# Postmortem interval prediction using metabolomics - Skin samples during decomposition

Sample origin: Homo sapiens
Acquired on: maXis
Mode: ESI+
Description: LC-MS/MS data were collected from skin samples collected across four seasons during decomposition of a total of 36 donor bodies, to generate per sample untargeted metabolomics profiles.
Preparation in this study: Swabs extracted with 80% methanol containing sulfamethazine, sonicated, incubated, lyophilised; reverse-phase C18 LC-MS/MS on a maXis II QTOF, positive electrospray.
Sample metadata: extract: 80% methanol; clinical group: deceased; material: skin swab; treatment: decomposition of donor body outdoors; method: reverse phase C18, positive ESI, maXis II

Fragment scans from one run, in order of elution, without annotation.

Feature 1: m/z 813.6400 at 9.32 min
| m/z | rel. int. |
|---|---|
| 257.1592 | 8 |
| 265.2702 | 8 |
| 307.2677 | 8 |
| 461.2947 | 6 |
| 531.3765 | 11 |
| 809.6097 | 6 |
| 810.5691 | 11 |
| 810.6056 | 12 |
| 811.6125 | 84 |
| 813.6321 | 100 |

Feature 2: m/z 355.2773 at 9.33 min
| m/z | rel. int. |
|---|---|
| 193.0930 | 9 |
| 211.0608 | 9 |
| 277.1357 | 8 |
| 279.2097 | 11 |
| 281.0933 | 12 |
| 339.1663 | 7 |
| 355.2793 | 100 |

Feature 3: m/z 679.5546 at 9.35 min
| m/z | rel. int. |
|---|---|
| 119.0869 | 6 |
| 337.1035 | 32 |
| 338.1111 | 13 |
| 365.1365 | 90 |
| 366.1295 | 15 |
| 383.3212 | 7 |
| 399.2943 | 6 |
| 457.2650 | 5 |
| 677.5209 | 18 |
| 679.5468 | 100 |

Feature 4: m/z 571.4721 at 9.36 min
| m/z | rel. int. |
|---|---|
| 186.1299 | 5 |
| 229.1230 | 4 |
| 250.2183 | 4 |
| 261.1493 | 16 |
| 277.2877 | 5 |
| 347.3030 | 4 |
| 411.3561 | 100 |
| 412.2679 | 4 |
| 412.3668 | 29 |
| 413.3766 | 7 |

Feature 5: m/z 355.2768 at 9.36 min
| m/z | rel. int. |
|---|---|
| 353.2246 | 6 |
| 355.2781 | 100 |

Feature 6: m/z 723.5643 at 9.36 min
| m/z | rel. int. |
|---|---|
| 283.2650 | 7 |
| 363.2586 | 3 |
| 411.3559 | 4 |
| 441.3030 | 4 |
| 443.3418 | 7 |
| 542.3652 | 3 |
| 663.4598 | 4 |
| 721.5656 | 39 |
| 721.6265 | 7 |
| 723.5716 | 100 |

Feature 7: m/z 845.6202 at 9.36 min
| m/z | rel. int. |
|---|---|
| 279.2406 | 6 |
| 662.6114 | 9 |
| 680.5673 | 6 |
| 680.6177 | 16 |
| 681.5579 | 7 |
| 681.6255 | 11 |
| 807.9760 | 8 |
| 808.0082 | 9 |
| 843.6165 | 8 |
| 845.6322 | 100 |

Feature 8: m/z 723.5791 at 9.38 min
| m/z | rel. int. |
|---|---|
| 94.0757 | 5 |
| 140.0865 | 4 |
| 204.1857 | 4 |
| 283.2622 | 5 |
| 435.3290 | 5 |
| 441.2624 | 5 |
| 443.3326 | 4 |
| 721.4706 | 15 |
| 721.5565 | 46 |
| 723.5787 | 100 |

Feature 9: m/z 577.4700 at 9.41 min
| m/z | rel. int. |
|---|---|
| 115.0809 | 29 |
| 167.1061 | 28 |
| 197.0656 | 28 |
| 221.1256 | 38 |
| 328.3465 | 34 |
| 574.4613 | 84 |
| 575.3416 | 34 |
| 575.3685 | 31 |
| 575.4323 | 79 |
| 575.4792 | 100 |

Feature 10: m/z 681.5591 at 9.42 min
| m/z | rel. int. |
|---|---|
| 337.0574 | 4 |
| 337.1044 | 41 |
| 338.1049 | 5 |
| 339.1055 | 4 |
| 365.1324 | 58 |
| 366.1393 | 18 |
| 367.1514 | 4 |
| 678.5411 | 11 |
| 679.5450 | 72 |
| 681.5597 | 100 |

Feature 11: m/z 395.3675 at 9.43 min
| m/z | rel. int. |
|---|---|
| 139.1388 | 69 |
| 141.0186 | 62 |
| 147.1154 | 59 |
| 160.1278 | 66 |
| 161.1327 | 99 |
| 191.1705 | 61 |
| 199.1583 | 77 |
| 203.1473 | 59 |
| 228.1697 | 100 |
| 247.2410 | 66 |

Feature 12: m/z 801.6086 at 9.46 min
| m/z | rel. int. |
|---|---|
| 141.1312 | 6 |
| 147.0372 | 7 |
| 227.1262 | 7 |
| 227.2119 | 8 |
| 372.3571 | 6 |
| 411.3675 | 6 |
| 483.3513 | 7 |
| 798.6353 | 14 |
| 799.5516 | 13 |
| 801.6060 | 100 |

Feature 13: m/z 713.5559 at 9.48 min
| m/z | rel. int. |
|---|---|
| 110.1121 | 3 |
| 175.1384 | 3 |
| 233.2244 | 3 |
| 323.2318 | 3 |
| 709.6004 | 6 |
| 710.5347 | 5 |
| 710.5711 | 4 |
| 711.5184 | 3 |
| 711.5674 | 8 |
| 713.5561 | 100 |

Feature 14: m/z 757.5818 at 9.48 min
| m/z | rel. int. |
|---|---|
| 93.0423 | 4 |
| 111.0513 | 4 |
| 167.1107 | 4 |
| 181.9131 | 4 |
| 195.0710 | 4 |
| 253.1789 | 4 |
| 445.2346 | 8 |
| 754.5963 | 9 |
| 755.5613 | 13 |
| 757.5736 | 100 |

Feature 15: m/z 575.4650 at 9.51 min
| m/z | rel. int. |
|---|---|
| 143.1050 | 2 |
| 266.2778 | 2 |
| 278.2210 | 3 |
| 290.2789 | 2 |
| 319.2142 | 16 |
| 320.2213 | 3 |
| 417.3403 | 2 |
| 418.4151 | 2 |
| 573.4609 | 4 |
| 575.4570 | 100 |

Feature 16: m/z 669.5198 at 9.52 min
| m/z | rel. int. |
|---|---|
| 233.1607 | 3 |
| 297.2402 | 2 |
| 361.1956 | 2 |
| 383.2234 | 2 |
| 451.2924 | 2 |
| 667.3954 | 2 |
| 667.4531 | 3 |
| 667.4927 | 5 |
| 667.5458 | 6 |
| 669.5256 | 100 |

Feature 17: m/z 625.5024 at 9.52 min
| m/z | rel. int. |
|---|---|
| 195.1048 | 3 |
| 211.0938 | 4 |
| 211.1670 | 3 |
| 307.1375 | 3 |
| 323.2865 | 7 |
| 411.3601 | 3 |
| 623.0331 | 3 |
| 623.4679 | 6 |
| 623.5147 | 5 |
| 625.4958 | 100 |

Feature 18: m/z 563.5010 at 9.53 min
| m/z | rel. int. |
|---|---|
| 109.0984 | 14 |
| 119.0713 | 12 |
| 135.1191 | 16 |
| 216.1196 | 12 |
| 240.1221 | 15 |
| 300.2376 | 12 |
| 305.1877 | 14 |
| 561.4322 | 21 |
| 561.4877 | 14 |
| 563.5037 | 100 |

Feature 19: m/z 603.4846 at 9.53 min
| m/z | rel. int. |
|---|---|
| 81.0330 | 12 |
| 189.1183 | 17 |
| 227.1974 | 26 |
| 228.2012 | 13 |
| 317.1766 | 11 |
| 319.1823 | 31 |
| 319.2185 | 17 |
| 320.1857 | 24 |
| 601.3978 | 14 |
| 601.4722 | 100 |

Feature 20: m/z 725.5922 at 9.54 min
| m/z | rel. int. |
|---|---|
| 207.1392 | 3 |
| 324.3055 | 3 |
| 411.3620 | 5 |
| 443.3282 | 4 |
| 469.3382 | 3 |
| 722.4976 | 8 |
| 722.5373 | 4 |
| 723.4666 | 7 |
| 723.5407 | 13 |
| 725.5851 | 100 |

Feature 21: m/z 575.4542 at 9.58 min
| m/z | rel. int. |
|---|---|
| 227.2016 | 6 |
| 277.2397 | 5 |
| 281.2267 | 6 |
| 289.2048 | 6 |
| 291.1887 | 6 |
| 319.2108 | 23 |
| 319.2242 | 24 |
| 320.2270 | 10 |
| 572.4486 | 7 |
| 575.4590 | 100 |

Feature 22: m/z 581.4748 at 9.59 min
| m/z | rel. int. |
|---|---|
| 98.1062 | 4 |
| 155.1347 | 3 |
| 263.2397 | 12 |
| 299.2391 | 8 |
| 299.2625 | 7 |
| 578.4481 | 5 |
| 579.3699 | 4 |
| 579.4377 | 6 |
| 579.4919 | 6 |
| 581.4708 | 100 |

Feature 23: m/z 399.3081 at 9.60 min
| m/z | rel. int. |
|---|---|
| 93.0743 | 20 |
| 97.0650 | 20 |
| 97.0977 | 14 |
| 107.0849 | 16 |
| 146.1012 | 16 |
| 163.1205 | 13 |
| 203.1753 | 19 |
| 247.2445 | 15 |
| 397.3829 | 14 |
| 399.3040 | 100 |

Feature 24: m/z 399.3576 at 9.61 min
| m/z | rel. int. |
|---|---|
| 97.0672 | 12 |
| 119.0919 | 11 |
| 147.1183 | 16 |
| 177.1299 | 12 |
| 215.1709 | 17 |
| 273.2547 | 13 |
| 303.3108 | 12 |
| 313.1929 | 11 |
| 397.3804 | 12 |
| 399.3633 | 100 |

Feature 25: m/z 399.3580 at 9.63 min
| m/z | rel. int. |
|---|---|
| 97.1016 | 7 |
| 107.0797 | 6 |
| 109.0621 | 8 |
| 109.1005 | 6 |
| 137.1223 | 7 |
| 147.0928 | 8 |
| 161.1328 | 10 |
| 177.1180 | 6 |
| 261.2492 | 8 |
| 399.3598 | 100 |

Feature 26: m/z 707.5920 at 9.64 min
| m/z | rel. int. |
|---|---|
| 227.2012 | 10 |
| 365.1345 | 100 |
| 366.1245 | 18 |
| 400.3264 | 8 |
| 411.3427 | 8 |
| 421.3586 | 9 |
| 453.3252 | 10 |
| 704.5511 | 10 |
| 705.4179 | 9 |
| 705.5566 | 10 |

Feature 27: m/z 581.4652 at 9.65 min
| m/z | rel. int. |
|---|---|
| 111.1182 | 2 |
| 153.0946 | 3 |
| 263.2457 | 2 |
| 280.2544 | 3 |
| 299.2540 | 3 |
| 314.2366 | 2 |
| 411.3627 | 3 |
| 579.4321 | 3 |
| 579.4735 | 3 |
| 581.4723 | 100 |

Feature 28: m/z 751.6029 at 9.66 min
| m/z | rel. int. |
|---|---|
| 227.2066 | 11 |
| 252.0650 | 8 |
| 262.2503 | 15 |
| 367.3336 | 9 |
| 391.2518 | 8 |
| 411.3846 | 7 |
| 441.3718 | 9 |
| 574.5671 | 11 |
| 749.5479 | 9 |
| 751.6060 | 100 |

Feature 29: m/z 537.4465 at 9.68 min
| m/z | rel. int. |
|---|---|
| 125.1274 | 7 |
| 279.2296 | 6 |
| 282.2803 | 5 |
| 319.2565 | 5 |
| 355.2954 | 7 |
| 381.8028 | 6 |
| 408.3047 | 7 |
| 490.8184 | 6 |
| 535.3399 | 5 |
| 537.4532 | 100 |

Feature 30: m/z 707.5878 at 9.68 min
| m/z | rel. int. |
|---|---|
| 179.1158 | 5 |
| 227.2116 | 5 |
| 283.2702 | 5 |
| 337.1088 | 4 |
| 365.1378 | 45 |
| 366.1357 | 12 |
| 367.1361 | 5 |
| 492.3544 | 5 |
| 631.5831 | 5 |
| 707.5799 | 100 |

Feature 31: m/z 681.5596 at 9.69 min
| m/z | rel. int. |
|---|---|
| 337.1025 | 33 |
| 338.1071 | 10 |
| 365.0486 | 6 |
| 365.1353 | 56 |
| 366.1124 | 6 |
| 366.1387 | 10 |
| 401.2006 | 4 |
| 401.2350 | 9 |
| 679.5550 | 15 |
| 681.5690 | 100 |

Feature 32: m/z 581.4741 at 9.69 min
| m/z | rel. int. |
|---|---|
| 187.1859 | 3 |
| 237.1689 | 4 |
| 254.2807 | 4 |
| 263.2300 | 3 |
| 267.1597 | 4 |
| 279.1718 | 3 |
| 296.2286 | 3 |
| 579.4681 | 4 |
| 579.5043 | 5 |
| 581.4672 | 100 |

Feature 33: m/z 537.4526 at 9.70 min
| m/z | rel. int. |
|---|---|
| 138.1050 | 5 |
| 282.2746 | 12 |
| 283.2682 | 7 |
| 295.2366 | 8 |
| 311.2477 | 6 |
| 381.8180 | 6 |
| 499.2556 | 7 |
| 535.4226 | 7 |
| 535.4866 | 11 |
| 537.4467 | 100 |

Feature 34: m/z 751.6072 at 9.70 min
| m/z | rel. int. |
|---|---|
| 239.1602 | 16 |
| 262.2467 | 16 |
| 469.3157 | 9 |
| 591.4989 | 9 |
| 736.5819 | 11 |
| 748.5825 | 9 |
| 749.4317 | 9 |
| 749.5443 | 14 |
| 749.5818 | 13 |
| 751.6040 | 100 |

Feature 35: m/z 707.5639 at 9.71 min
| m/z | rel. int. |
|---|---|
| 211.1033 | 9 |
| 227.1884 | 9 |
| 233.1943 | 11 |
| 243.1001 | 9 |
| 307.1068 | 9 |
| 365.0435 | 9 |
| 365.1335 | 100 |
| 366.1432 | 18 |
| 367.1431 | 9 |
| 485.3417 | 9 |

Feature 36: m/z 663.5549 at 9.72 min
| m/z | rel. int. |
|---|---|
| 201.0491 | 60 |
| 241.1449 | 53 |
| 249.1472 | 69 |
| 275.0922 | 56 |
| 565.8120 | 50 |
| 599.2896 | 52 |
| 618.4997 | 67 |
| 660.9880 | 55 |
| 661.4799 | 87 |
| 661.5539 | 100 |

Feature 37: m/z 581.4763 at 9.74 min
| m/z | rel. int. |
|---|---|
| 245.2190 | 19 |
| 262.2516 | 100 |
| 267.1566 | 26 |
| 317.2481 | 21 |
| 337.1143 | 19 |
| 562.5232 | 57 |
| 563.4970 | 19 |
| 563.5408 | 23 |
| 579.3381 | 21 |
| 579.4872 | 47 |

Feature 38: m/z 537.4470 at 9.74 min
| m/z | rel. int. |
|---|---|
| 116.1100 | 4 |
| 223.0581 | 5 |
| 263.1642 | 6 |
| 417.8118 | 3 |
| 471.7769 | 3 |
| 489.6859 | 6 |
| 489.7874 | 5 |
| 520.4251 | 4 |
| 529.9052 | 3 |
| 537.4423 | 100 |

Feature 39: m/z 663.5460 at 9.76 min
| m/z | rel. int. |
|---|---|
| 191.1221 | 7 |
| 260.2176 | 6 |
| 330.2522 | 5 |
| 337.1009 | 8 |
| 363.2122 | 5 |
| 395.3681 | 6 |
| 441.2921 | 7 |
| 660.5294 | 7 |
| 661.4116 | 6 |
| 663.5502 | 100 |

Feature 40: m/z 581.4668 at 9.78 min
| m/z | rel. int. |
|---|---|
| 248.2248 | 34 |
| 250.2231 | 31 |
| 255.1703 | 36 |
| 265.2214 | 38 |
| 267.1291 | 47 |
| 323.2350 | 32 |
| 395.8637 | 46 |
| 545.4825 | 36 |
| 579.5024 | 100 |
| 579.5421 | 34 |

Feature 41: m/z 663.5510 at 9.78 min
| m/z | rel. int. |
|---|---|
| 337.0239 | 9 |
| 337.1510 | 5 |
| 365.1184 | 4 |
| 392.2942 | 5 |
| 397.3861 | 5 |
| 439.1808 | 5 |
| 453.3611 | 5 |
| 502.3914 | 4 |
| 661.4792 | 6 |
| 663.5507 | 100 |

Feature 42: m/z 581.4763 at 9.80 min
| m/z | rel. int. |
|---|---|
| 161.1001 | 2 |
| 178.1162 | 2 |
| 250.2550 | 3 |
| 262.2492 | 3 |
| 267.1591 | 2 |
| 277.2226 | 3 |
| 562.5225 | 2 |
| 579.3926 | 2 |
| 579.5099 | 3 |
| 581.4711 | 100 |

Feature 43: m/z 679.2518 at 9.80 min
| m/z | rel. int. |
|---|---|
| 165.1160 | 6 |
| 283.2634 | 11 |
| 337.1010 | 58 |
| 338.1154 | 10 |
| 365.0582 | 8 |
| 365.1376 | 100 |
| 366.1409 | 22 |
| 676.5124 | 8 |
| 677.4565 | 7 |
| 677.4905 | 13 |

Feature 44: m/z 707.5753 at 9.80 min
| m/z | rel. int. |
|---|---|
| 95.0843 | 5 |
| 173.1359 | 5 |
| 365.1352 | 56 |
| 366.1489 | 12 |
| 412.2348 | 4 |
| 451.3392 | 4 |
| 581.4094 | 4 |
| 704.4406 | 5 |
| 705.6287 | 4 |
| 707.5810 | 100 |

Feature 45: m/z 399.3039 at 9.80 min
| m/z | rel. int. |
|---|---|
| 168.0573 | 9 |
| 177.1097 | 23 |
| 193.9953 | 27 |
| 237.0193 | 20 |
| 301.3012 | 20 |
| 338.1071 | 26 |
| 369.2119 | 11 |
| 379.3204 | 21 |
| 391.9075 | 30 |
| 399.2980 | 100 |

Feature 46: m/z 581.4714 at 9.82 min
| m/z | rel. int. |
|---|---|
| 132.0684 | 3 |
| 151.1415 | 2 |
| 267.1683 | 3 |
| 299.3100 | 2 |
| 301.2588 | 3 |
| 337.0758 | 2 |
| 562.5236 | 3 |
| 579.4632 | 6 |
| 579.5116 | 5 |
| 581.4761 | 100 |

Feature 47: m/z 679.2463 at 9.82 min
| m/z | rel. int. |
|---|---|
| 80.9462 | 4 |
| 243.0944 | 4 |
| 303.1473 | 4 |
| 337.1064 | 61 |
| 338.0007 | 5 |
| 338.0824 | 6 |
| 338.1143 | 10 |
| 365.1358 | 100 |
| 366.1448 | 21 |
| 677.4756 | 5 |

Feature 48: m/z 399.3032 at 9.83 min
| m/z | rel. int. |
|---|---|
| 109.1078 | 15 |
| 199.0680 | 13 |
| 211.2440 | 12 |
| 215.0490 | 10 |
| 336.9730 | 4 |
| 338.1165 | 9 |
| 397.0543 | 9 |
| 397.3039 | 19 |
| 399.3082 | 100 |

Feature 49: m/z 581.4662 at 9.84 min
| m/z | rel. int. |
|---|---|
| 95.0807 | 76 |
| 226.2524 | 68 |
| 306.2904 | 74 |
| 319.2371 | 74 |
| 337.1021 | 96 |
| 364.3172 | 88 |
| 400.3081 | 67 |
| 537.4972 | 76 |
| 578.4392 | 96 |
| 579.5084 | 100 |

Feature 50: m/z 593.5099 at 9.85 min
| m/z | rel. int. |
|---|---|
| 201.1650 | 5 |
| 215.1086 | 4 |
| 253.1936 | 4 |
| 293.2091 | 4 |
| 399.2921 | 3 |
| 554.4274 | 3 |
| 578.2739 | 4 |
| 591.4576 | 10 |
| 591.5341 | 4 |
| 593.5088 | 100 |

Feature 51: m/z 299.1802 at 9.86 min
| m/z | rel. int. |
|---|---|
| 169.1050 | 23 |
| 253.1731 | 29 |
| 255.1445 | 5 |
| 299.1772 | 100 |

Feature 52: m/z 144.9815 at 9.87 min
| m/z | rel. int. |
|---|---|
| 121.9420 | 9 |
| 121.9655 | 100 |
| 131.9622 | 7 |
| 133.9494 | 19 |

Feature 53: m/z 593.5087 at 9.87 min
| m/z | rel. int. |
|---|---|
| 191.1423 | 6 |
| 211.1090 | 6 |
| 280.2419 | 5 |
| 389.3065 | 7 |
| 395.0596 | 5 |
| 475.4483 | 8 |
| 541.3292 | 6 |
| 591.4713 | 15 |
| 591.5344 | 5 |
| 593.5054 | 100 |

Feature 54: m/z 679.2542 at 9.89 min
| m/z | rel. int. |
|---|---|
| 243.0885 | 4 |
| 283.2665 | 5 |
| 337.1056 | 65 |
| 338.1109 | 10 |
| 339.1156 | 4 |
| 365.0742 | 9 |
| 365.1359 | 100 |
| 366.0800 | 4 |
| 366.1430 | 23 |
| 367.1435 | 4 |

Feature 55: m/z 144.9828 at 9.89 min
| m/z | rel. int. |
|---|---|
| 103.9565 | 15 |
| 121.9679 | 100 |
| 122.0729 | 5 |
| 123.9726 | 9 |

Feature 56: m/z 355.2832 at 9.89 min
| m/z | rel. int. |
|---|---|
| 217.0527 | 6 |
| 218.9108 | 10 |
| 353.2116 | 6 |
| 355.2809 | 100 |

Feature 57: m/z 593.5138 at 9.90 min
| m/z | rel. int. |
|---|---|
| 183.0892 | 6 |
| 244.1187 | 5 |
| 297.2349 | 6 |
| 317.2685 | 5 |
| 326.3280 | 6 |
| 525.3538 | 5 |
| 590.3685 | 8 |
| 591.4612 | 8 |
| 591.5248 | 5 |
| 593.5112 | 100 |

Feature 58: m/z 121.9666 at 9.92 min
| m/z | rel. int. |
|---|---|
| 94.0684 | 5 |
| 103.9488 | 11 |
| 103.9610 | 11 |
| 121.9689 | 100 |

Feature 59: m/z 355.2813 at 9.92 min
| m/z | rel. int. |
|---|---|
| 217.9420 | 7 |
| 218.8998 | 5 |
| 226.9647 | 12 |
| 239.1197 | 9 |
| 297.1711 | 12 |
| 310.8355 | 6 |
| 353.2701 | 10 |
| 355.2863 | 100 |

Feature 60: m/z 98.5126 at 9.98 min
| m/z | rel. int. |
|---|---|
| 87.0075 | 100 |

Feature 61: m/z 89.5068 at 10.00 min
| m/z | rel. int. |
|---|---|
| 81.9222 | 5 |
| 86.9282 | 4 |
| 86.9629 | 7 |
| 87.0045 | 100 |

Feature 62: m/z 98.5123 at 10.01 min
| m/z | rel. int. |
|---|---|
| 82.9462 | 35 |
| 87.0006 | 100 |
| 88.0033 | 66 |
| 90.0096 | 42 |
